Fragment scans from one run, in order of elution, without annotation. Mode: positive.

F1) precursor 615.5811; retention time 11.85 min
(615.580;100)

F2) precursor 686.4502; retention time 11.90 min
(686.450;100)
(684.459;3)
(684.141;3)
(683.440;4)
(683.240;4)
(671.458;3)
(671.121;4)
(649.401;4)
(539.359;3)
(533.330;3)
(510.328;3)
(481.305;3)
(475.287;3)
(452.290;3)
(423.260;4)
(417.245;5)
(394.253;5)
(87.045;3)

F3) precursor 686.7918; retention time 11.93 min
(686.794;100)
(671.123;5)
(559.518;4)
(533.328;4)
(481.798;3)
(481.307;6)
(475.287;4)
(452.284;3)
(417.251;3)
(409.774;3)
(409.271;6)
(365.222;5)

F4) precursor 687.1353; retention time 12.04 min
(687.139;100)
(685.434;52)
(685.371;6)
(563.379;4)
(496.317;4)
(447.283;5)
(438.282;6)
(409.277;4)
(351.212;5)

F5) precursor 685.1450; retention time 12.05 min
(683.440;100)
(525.357;55)
(467.313;48)
(438.291;57)

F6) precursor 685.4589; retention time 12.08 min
(683.447;57)
(496.336;62)
(467.304;83)
(438.292;100)
(389.249;61)

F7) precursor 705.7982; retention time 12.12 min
(705.798;100)
(702.481;5)
(690.462;11)
(690.127;6)
(686.802;5)
(607.399;7)
(539.347;6)

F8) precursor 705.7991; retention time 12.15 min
(705.798;100)
(703.550;5)
(690.128;10)
(649.422;8)
(641.507;6)
(510.324;5)
(481.317;5)
(475.292;6)
(423.264;5)
(417.249;6)
(394.743;5)

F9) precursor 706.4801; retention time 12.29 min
(706.483;100)
(690.118;7)
(496.324;8)

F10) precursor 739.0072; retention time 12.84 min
(739.007;100)
(737.499;12)
(736.495;8)
(736.442;7)
(736.298;7)
(736.092;8)
(735.888;12)
(735.459;6)
(670.965;6)
(641.436;6)
(532.354;6)
(496.329;6)
(493.322;5)
(447.296;7)
(438.286;7)
(409.270;12)
(380.243;8)

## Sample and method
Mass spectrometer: maXis
Run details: run type: blank; method: C18 RP-UHPLC, maXis Impact, positive LC-MS/MS
Data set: GFOP - Food - Plate13 complex
Keywords: Global FoodOmics, GFOP, food, complex foods, metabolome, microbiome
